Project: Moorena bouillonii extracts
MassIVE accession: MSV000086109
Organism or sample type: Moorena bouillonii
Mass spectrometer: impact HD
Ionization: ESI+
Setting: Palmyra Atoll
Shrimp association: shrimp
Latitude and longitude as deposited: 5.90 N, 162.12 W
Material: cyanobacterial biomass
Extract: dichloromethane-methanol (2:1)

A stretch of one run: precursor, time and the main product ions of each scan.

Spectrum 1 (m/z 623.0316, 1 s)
125.9655 4
269.9238 4
289.9312 6
290.9156 4
291.9266 4
309.9407 4
311.9365 4
331.9437 12
351.9509 8
353.9478 5
393.9639 21
395.9584 4
413.9708 14
415.9663 13
455.9832 18
457.9774 5
475.9902 20
477.9859 37
478.9845 4
540.0042 88
541.0057 10
558.0154 31
623.0317 100

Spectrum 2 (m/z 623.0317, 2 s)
269.9236 4
287.9347 4
289.9313 6
290.9156 4
311.9360 4
331.9444 11
351.9510 8
353.9472 5
373.9558 4
393.9633 22
413.9709 15
415.9652 12
455.9830 18
457.9795 6
475.9893 21
477.9852 37
478.9835 4
540.0040 93
541.0071 9
558.0149 30
623.0317 100

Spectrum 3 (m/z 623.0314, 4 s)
269.9235 4
287.9342 4
289.9304 7
290.9155 5
291.9263 4
329.9482 4
331.9436 13
351.9506 10
353.9477 5
373.9552 4
393.9634 23
395.9593 4
413.9700 14
415.9665 13
455.9827 18
457.9797 6
475.9898 22
477.9852 39
478.9853 5
540.0037 96
541.0067 11
558.0156 30
623.0314 100

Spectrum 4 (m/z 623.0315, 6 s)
125.9657 4
269.9241 4
287.9354 4
289.9311 7
290.9151 4
329.9469 4
331.9431 12
333.9387 4
351.9507 7
353.9468 4
373.9565 4
393.9635 22
395.9592 4
413.9701 13
415.9659 11
455.9819 17
457.9787 6
475.9897 21
477.9857 36
540.0042 88
541.0056 10
558.0146 29
559.0195 4
623.0316 100

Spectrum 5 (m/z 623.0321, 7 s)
269.9244 4
289.9311 6
291.9258 4
329.9485 4
331.9440 11
351.9517 8
393.9637 20
395.9594 4
413.9702 13
415.9654 11
455.9834 18
457.9781 6
475.9902 20
477.9861 33
478.9862 4
540.0040 87
541.0069 9
558.0150 28
623.0317 100

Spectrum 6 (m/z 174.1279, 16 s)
72.0472 16
90.8722 31
91.8737 5
92.8683 5
114.1000 100
115.1033 5
121.9926 5
130.0396 6
131.9048 6
149.9154 5

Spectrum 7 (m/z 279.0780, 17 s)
92.0190 27
95.0303 5
108.0161 59
109.0194 4
122.0448 9
124.0606 100
125.0633 6
155.9886 46
186.0129 30
204.0254 54
213.0956 22
279.0784 12

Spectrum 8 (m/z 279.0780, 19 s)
92.0191 27
95.0302 7
108.0160 65
122.0446 9
124.0607 100
125.0632 8
155.9884 40
186.0130 25
204.0253 47
213.0959 17
279.0765 10

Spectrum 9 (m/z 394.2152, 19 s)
86.0649 9
100.0829 100
101.0861 7
146.0937 12
246.1551 7
394.2148 20

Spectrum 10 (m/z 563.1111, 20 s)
200.1471 3
228.1414 3
264.0157 3
364.0764 3
376.0735 9
392.1079 3
434.1183 60
435.1231 16
436.1130 5
493.0674 2
505.0681 4
519.1178 5
563.1111 100

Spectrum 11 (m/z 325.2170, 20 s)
84.0491 20
86.0653 45
91.0237 100
92.0272 6
112.0483 5
148.0879 4
233.1487 92
234.1525 12
325.2169 9

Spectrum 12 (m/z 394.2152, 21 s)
85.0573 8
86.0654 17
100.0827 100
146.0938 10
148.9984 7
246.1554 12
394.2141 21

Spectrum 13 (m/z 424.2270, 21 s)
100.0823 29
114.1005 36
115.1038 6
121.0379 6
130.9770 6
131.0234 7
137.0357 5
162.0903 100
163.0917 5
176.1103 5
266.0306 44
276.1693 15
277.1736 5
351.0000 11
422.2430 5
424.2256 44

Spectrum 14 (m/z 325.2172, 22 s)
84.0492 17
86.0650 47
91.0237 100
92.0279 6
112.0474 5
148.0870 4
233.1488 82
234.1517 12
325.2166 9

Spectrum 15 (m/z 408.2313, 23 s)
85.0571 5
100.0826 100
101.0863 6
114.1002 48
146.0938 13
160.1119 4
260.1708 8
408.2303 21

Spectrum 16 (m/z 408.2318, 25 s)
85.0570 5
100.0831 100
101.0851 11
114.1001 20
146.0937 13
260.1712 6
408.2307 26

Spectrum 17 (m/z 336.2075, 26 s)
103.0235 5
114.1005 100
119.0583 5
130.9783 6
135.0563 13
256.2466 15
336.2027 6

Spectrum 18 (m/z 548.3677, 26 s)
100.0823 7
114.0998 100
115.1031 8
131.0230 7
230.1371 12
258.1341 18
389.2368 33
390.2379 10
417.2676 19
418.2765 4
420.1371 12

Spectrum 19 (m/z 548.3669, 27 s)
100.0827 14
114.1002 77
115.1051 8
131.0224 12
230.1378 14
248.0183 12
302.0623 6
319.0066 7
376.1078 33
377.0117 19
378.0135 7
389.2365 20
417.2667 11
418.1224 100
419.1242 19
420.1369 17
421.1430 7
461.1125 7
477.0689 10
494.0000 7
503.1212 58
504.1273 20
505.1340 13

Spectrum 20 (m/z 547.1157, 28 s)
248.0214 6
376.1114 7
377.0159 7
418.1233 47
419.1257 10
420.1234 3
477.0741 2
503.1246 23
504.1277 7
505.1276 3
547.1157 100

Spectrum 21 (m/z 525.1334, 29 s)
125.0699 17
153.0677 17
153.9723 6
166.0107 32
171.0813 6
171.9850 34
184.0225 100
185.0255 9
186.0194 6
189.9980 11
337.0204 12
355.0329 31
356.0361 6

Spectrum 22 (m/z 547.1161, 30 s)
248.0203 7
376.1121 9
377.0143 7
377.1162 2
418.1233 53
419.1264 11
420.1224 3
461.1130 2
503.1252 25
504.1279 7
505.1209 3
547.1156 100

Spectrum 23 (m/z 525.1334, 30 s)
125.0701 17
153.0680 17
153.9737 7
166.0103 27
171.0806 5
171.9847 35
184.0224 100
185.0255 11
186.0184 6
189.9970 9
337.0219 11
355.0328 29
356.0358 7

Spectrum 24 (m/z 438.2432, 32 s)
69.0360 4
97.0355 8
100.0831 7
102.0260 4
103.0249 4
114.0999 61
115.0465 5
115.1027 7
121.0381 42
122.0411 5
131.0234 9
135.0546 3
158.0945 4
162.0916 4
163.0536 14
176.1071 81
177.1108 8
364.1648 6
438.2428 100

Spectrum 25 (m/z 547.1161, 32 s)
148.0528 4
206.0061 2
248.0195 7
319.0151 2
348.0766 2
376.1090 6
377.0146 10
418.1241 52
419.1263 10
420.1269 3
461.1143 2
503.1230 25
504.1277 6
505.1260 7
547.1144 100

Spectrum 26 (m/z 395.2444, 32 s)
100.0830 56
141.0278 100
142.0307 5
168.0780 47
169.0815 4
178.0620 7
196.0760 18
200.1464 28
228.1414 9
250.1269 60
251.1309 6
268.1393 36
347.1748 5
395.2447 5

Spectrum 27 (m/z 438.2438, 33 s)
69.0363 5
97.0347 11
100.0821 4
102.0254 5
103.0243 5
114.1003 64
121.0386 38
131.0227 10
135.0542 4
162.0914 5
163.0526 11
169.0641 6
176.1070 90
177.1112 12
181.0640 4
364.1645 5
436.2629 4
438.2431 100

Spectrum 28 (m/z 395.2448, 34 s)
100.0832 48
101.0858 6
122.0659 4
141.0279 100
168.0773 61
178.0631 11
196.0748 15
200.1457 23
228.1433 13
250.1268 44
251.1305 8
268.1372 34
395.2441 7

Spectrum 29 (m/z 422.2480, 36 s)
100.0829 19
114.1002 100
115.1039 9
160.1115 6
422.2478 17

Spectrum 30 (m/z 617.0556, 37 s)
287.9349 4
289.9331 4
311.9374 4
331.9453 9
351.9516 6
353.9474 5
393.9640 16
411.9712 4
413.9713 9
415.9672 12
452.0859 23
453.0914 6
454.0838 8
455.9816 13
457.9791 7
475.9887 17
477.9867 35
540.0043 86
558.0142 30
581.0778 100
582.0810 28
583.0767 39
584.0787 9
617.0535 7

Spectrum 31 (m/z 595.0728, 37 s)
107.0578 7
153.9726 11
166.0114 7
171.9852 52
172.9893 5
182.0061 42
184.0227 26
189.9966 21
200.0193 100
201.0231 5
202.0197 5
224.0196 15
353.0164 53
354.0181 9
371.0269 49
372.0323 6
432.1409 11
436.1322 4
561.1321 20
593.1566 4
595.0801 9

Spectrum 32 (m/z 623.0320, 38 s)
287.9355 4
289.9292 5
290.9162 4
291.9261 4
331.9440 10
351.9514 7
353.9463 4
393.9637 19
413.9701 12
415.9653 11
455.9826 17
457.9777 6
475.9898 19
477.9856 33
540.0041 89
541.0060 10
558.0145 29
623.0319 100

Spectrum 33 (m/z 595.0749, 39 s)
107.0574 10
153.9727 12
171.9849 57
172.9855 7
182.0070 50
183.0100 6
184.0237 50
189.9978 36
200.0189 100
201.0229 9
207.0158 10
210.1294 15
214.0339 8
224.0209 15
278.0265 9
312.9869 13
353.0163 48
371.0280 39
372.0330 7
394.0439 15
407.0253 8
432.1392 30
466.1016 48
467.1062 11
468.1011 18
469.0996 7
561.1318 62
562.1295 17

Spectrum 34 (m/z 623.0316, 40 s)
269.9226 4
289.9305 6
331.9434 10
351.9514 7
353.9467 4
373.9550 4
393.9631 18
413.9706 12
415.9660 13
455.9826 15
457.9800 6
475.9896 19
477.9856 33
478.9829 4
540.0036 87
541.0059 10
558.0138 28
623.0311 100

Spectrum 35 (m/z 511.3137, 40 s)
100.0827 100
101.0860 7
105.0410 7
114.1001 46
146.0920 6
260.1709 7
511.3127 42

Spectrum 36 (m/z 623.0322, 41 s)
289.9322 5
329.9482 4
331.9439 9
351.9509 7
353.9459 4
393.9637 19
413.9700 11
415.9668 10
455.9827 16
457.9790 5
475.9898 17
477.9858 32
540.0037 83
541.0078 9
558.0146 27
623.0319 100

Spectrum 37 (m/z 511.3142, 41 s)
100.0827 100
101.0864 10
114.1004 34
146.0932 9
260.1729 6
511.3138 41

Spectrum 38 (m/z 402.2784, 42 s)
114.1001 100
115.1035 7
115.9315 7
133.9448 7
160.1103 13
402.2788 15

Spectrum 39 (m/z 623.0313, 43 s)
125.9657 4
289.9310 5
329.9463 4
331.9439 10
351.9507 7
353.9464 5
393.9633 19
413.9702 12
415.9655 12
455.9831 16
457.9789 5
475.9894 18
477.9860 34
478.9826 4
540.0040 84
541.0060 9
558.0151 28
623.0313 100

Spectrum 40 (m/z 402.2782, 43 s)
114.1002 100
115.1037 6
115.9322 10
133.9447 8
160.1102 9
402.2790 12

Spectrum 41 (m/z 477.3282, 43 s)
100.0825 100
101.0854 7
114.0993 14
146.0946 8
477.3287 26

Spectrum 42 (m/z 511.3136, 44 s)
100.0825 100
101.0867 9
114.0993 8
146.0946 8
148.0530 4
260.1711 4
511.3153 35

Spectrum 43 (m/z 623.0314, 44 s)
269.9227 4
289.9313 6
291.9261 4
329.9476 4
331.9435 9
351.9516 7
353.9453 4
393.9639 20
395.9599 4
413.9697 12
415.9660 12
455.9824 16
457.9789 6
475.9888 20
477.9850 36
478.9843 4
540.0027 86
541.0055 10
558.0145 28
623.0311 100

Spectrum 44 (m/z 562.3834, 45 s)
100.0829 9
114.1001 100
115.1038 9
131.0236 18
161.0376 11
189.0344 59
190.0383 5
230.1375 14
258.1347 13
259.1364 4
289.0955 7
389.2710 5
403.2527 48
404.2536 14
416.2012 6
417.2690 14

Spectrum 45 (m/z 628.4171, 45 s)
100.0828 52
100.9939 22
101.0853 4
156.1154 28
173.0598 37
201.0573 25
210.1313 42
211.1333 4
214.0360 5
300.1682 13
328.1654 100
329.1675 16
385.0475 5
466.1010 23
468.0970 5
595.0931 100
596.0963 14
597.0911 14
625.0336 6

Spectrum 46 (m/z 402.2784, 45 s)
114.1000 100
115.1034 6
115.9324 15
133.9446 10
160.1121 10
400.2751 6
402.2765 13

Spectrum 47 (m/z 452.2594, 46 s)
97.0351 4
103.0253 17
114.1000 82
115.1037 7
131.0234 13
176.1072 40
177.1118 5
452.2599 100

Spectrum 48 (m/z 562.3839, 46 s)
100.0827 9
114.1000 100
115.1039 9
131.0236 16
161.0382 10
189.0348 40
190.0377 6
230.1380 14
258.1341 11
289.0932 6
403.2525 44
404.2572 10
416.2041 4
417.2671 14
418.2704 4

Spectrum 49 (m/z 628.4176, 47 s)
100.0827 54
100.9941 21
156.1162 29
173.0596 42
174.0637 4
201.0570 21
210.1311 84
211.1360 10
214.0356 7
240.1431 5
300.1690 12
328.1646 100
329.1694 14
385.0413 5
466.1038 26
595.0932 94
596.0942 16
597.0924 13
625.0375 7

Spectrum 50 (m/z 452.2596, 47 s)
103.0251 22
114.1003 98
115.1048 6
131.0239 13
176.1073 38
177.1112 4
452.2597 100

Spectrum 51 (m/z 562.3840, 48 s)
100.0836 10
114.1004 100
115.1035 8
131.0238 16
133.0395 4
161.0387 9
189.0353 51
190.0384 7
230.1371 12
258.1342 14
289.0954 11
389.2739 6
403.2521 46
404.2563 11
416.2004 7
417.2684 12
418.2713 6
